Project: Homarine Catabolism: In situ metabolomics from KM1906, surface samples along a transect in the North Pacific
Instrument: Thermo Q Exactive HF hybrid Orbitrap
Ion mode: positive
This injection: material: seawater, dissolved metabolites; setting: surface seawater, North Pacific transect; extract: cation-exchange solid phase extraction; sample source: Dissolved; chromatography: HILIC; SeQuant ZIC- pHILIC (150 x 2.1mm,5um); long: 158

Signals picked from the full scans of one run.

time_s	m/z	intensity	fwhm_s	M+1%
870	363.016	9.0e4	11	-
870	230.995	7.3e4	12	-
870	484.962	2.0e4	12	-
870	100.051	1.7e4	50	-
870	183.102	1.5e4	42	-
871	223.977	6.2e4	210	-
871	179.010	6.1e4	18	-
871	481.904	4.0e4	14	-
871	599.956	3.2e4	12	-
871	714.950	3.1e4	12	-
871	135.024	2.6e4	15	-
871	161.059	2.0e4	20	-
871	719.905	1.9e4	12	-
871	369.967	1.8e4	12	-
871	113.060	1.7e4	81	-
871	365.012	1.6e4	9	-
871	284.295	1.6e4	32	-
871	229.199	1.5e4	16	-
872	596.898	2.5e4	13	-
872	250.018	2.3e4	12	-
872	680.893	1.8e4	14	-
873	372.927	7.7e4	19	-
873	602.915	7.5e4	15	-
873	333.969	3.2e4	20	-
873	465.926	2.3e4	10	-
873	251.985	1.9e4	42	-
873	139.112	1.7e4	18	-
873	416.373	1.6e4	25	-
873	182.027	1.5e4	30	-
874	487.921	6.6e4	17	-
874	292.942	4.6e4	22	-
874	601.853	2.7e4	14	-
874	142.004	2.6e4	48	-
874	254.973	2.5e4	18	-
874	450.904	2.3e4	8	-
874	375.930	1.5e4	17	-
875	612.825	2.3e4	6	-
875	371.865	2.0e4	20	-
875	127.087	2.0e4	41	-
875	212.165	1.6e4	52	-
876	166.015	6.1e4	26	-
876	278.862	5.0e4	14	-
876	492.876	4.7e4	18	-
876	97.065	1.5e4	60	-
877	285.964	6.9e4	11	-
877	377.882	5.1e4	10	-
877	338.924	4.2e4	9	-
877	405.913	3.1e4	12	-
877	497.832	2.4e4	8	-
877	136.062	2.3e4	28	-
878	260.001	8.3e4	28	-
878	218.975	5.6e4	28	-
878	244.024	3.2e4	28	-
878	417.847	3.2e4	9	-
878	404.819	3.0e4	8	-
878	373.950	2.5e4	11	-
878	460.815	2.2e4	6	-
878	166.916	2.1e4	10	-
878	322.947	2.0e4	8	-
878	502.788	2.0e4	9	-
878	303.914	2.0e4	7	-
878	369.135	1.8e4	52	-
878	354.051	1.6e4	14	-
878	540.827	1.6e4	5	-
878	158.118	1.4e4	26	-
879	284.870	8.6e4	7	-
879	319.880	3.6e4	6	-
879	224.979	3.6e4	8	-
879	306.852	3.5e4	7	-
879	342.901	2.2e4	11	-
879	341.862	1.8e4	5	-
879	360.906	1.7e4	6	-
880	240.957	7.2e4	10	-
880	141.114	4.2e4	197	-
880	180.895	3.4e4	11	-
880	205.947	2.0e4	10	-
880	493.900	1.7e4	5	-
880	199.930	1.6e4	9	-
881	204.913	7.6e4	11	-
881	239.923	5.4e4	11	-
881	498.856	4.5e4	8	-
881	420.878	4.4e4	10	-
881	378.905	3.6e4	20	-
881	223.945	2.4e4	11	-
881	270.885	2.2e4	15	-
881	618.804	1.8e4	5	-
881	338.885	1.8e4	32	-
881	258.968	1.7e4	5	-
881	576.833	1.6e4	9	-
881	94.046	1.6e4	32	-
881	520.838	1.6e4	11	-
881	436.343	1.5e4	19	-
881	416.374	1.5e4	34	-
882	77.039	3.7e4	27	-
882	276.976	3.4e4	10	-
882	300.928	3.2e4	13	-
882	442.860	1.9e4	8	-
882	360.868	1.7e4	15	-
883	238.889	2.3e4	11	-
883	125.082	1.9e4	188	-
884	89.108	5.5e4	191	-
885	228.105	1.6e4	46	-
885	357.099	1.5e4	35	-
885	130.061	1.5e4	20	-
887	135.067	1.5e4	50	-
887	227.252	1.5e4	23	-
889	261.121	1.7e4	166	-
889	172.097	1.6e4	24	-
890	315.921	1.9e4	46	-
890	229.199	1.5e4	10	-
892	198.001	1.6e4	17	-
893	313.996	3.2e4	107	-
894	234.077	7.9e4	189	-
894	360.181	1.7e4	55	-
894	280.900	1.6e4	74	-
894	470.939	1.6e4	18	-
897	124.043	1.7e4	9	-
897	101.080	1.6e4	50	-
897	374.904	1.5e4	13	-
898	294.952	5.9e4	71	-
898	356.881	3.5e4	42	-
898	188.128	1.7e4	95	-
900	358.201	1.5e4	7	-
901	110.060	1.7e4	75	-
903	335.978	2.9e4	38	-
903	378.863	1.5e4	39	-
904	208.935	2.1e4	70	-
904	279.903	1.6e4	52	-
905	96.056	4.8e4	17	-
905	108.045	1.5e4	10	-
906	120.056	3.1e4	8	-
906	107.061	1.9e4	25	-
906	137.057	1.8e4	7	-
906	70.041	1.7e4	24	-
906	230.916	1.6e4	42	-
906	97.065	1.6e4	55	-
906	383.877	1.5e4	24	-
906	128.144	1.5e4	28	-
906	144.081	1.5e4	28	-
907	537.167	1.7e4	23	-
907	294.973	1.7e4	30	-
907	213.077	1.6e4	25	-
907	242.907	1.6e4	63	-
907	97.051	1.5e4	23	-
908	124.041	2.3e4	7	-
909	73.040	2.0e4	53	-
909	304.248	1.5e4	47	-
909	98.061	1.5e4	41	-
909	506.853	1.5e4	43	-
909	88.022	1.4e4	29	-
910	77.039	4.1e4	15	-
910	108.081	1.7e4	90	-
910	162.984	1.5e4	18	-
911	214.984	1.9e4	75	-
911	171.102	1.5e4	15	-
911	274.894	1.5e4	48	-
911	141.091	1.5e4	103	-
912	382.877	6.3e4	177	-
912	207.018	2.0e4	31	-
912	277.098	1.7e4	58	-
914	140.107	1.6e4	36	-
915	141.047	1.5e4	23	-
915	351.938	1.5e4	29	-
916	142.939	5.2e4	22	-
916	136.950	4.0e4	123	-
916	105.043	3.4e4	33	-
916	186.953	2.3e4	58	-
916	476.891	1.7e4	23	-
916	197.154	1.5e4	29	-
917	354.994	1.6e4	74	-
918	124.041	2.6e4	30	-
918	178.123	1.6e4	137	-
918	165.068	1.5e4	9	-
919	200.968	1.7e4	49	-
919	338.870	1.6e4	74	-
919	202.180	1.5e4	14	-
920	261.144	1.8e4	96	-
921	193.002	2.2e4	33	-
922	212.165	2.0e4	87	-
923	320.969	1.4e4	10	-
924	227.253	1.5e4	23	-
924	71.050	1.5e4	76	-
925	421.874	1.7e4	69	-
926	393.958	1.9e4	117	-
928	73.077	1.7e4	42	-
928	678.827	1.6e4	7	-
929	151.112	1.5e4	14	-
930	178.986	2.7e4	69	-
930	139.988	2.5e4	95	-
930	294.973	1.6e4	17	-
932	77.039	3.4e4	21	-
932	99.075	1.4e4	23	-
933	435.951	2.2e4	17	-
935	198.001	1.7e4	11	-
936	416.862	1.7e4	18	-
936	340.349	1.5e4	32	-
937	322.910	9.0e4	180	-
937	578.868	2.2e4	55	-
937	143.011	1.6e4	9	-
938	397.916	4.1e4	132	-
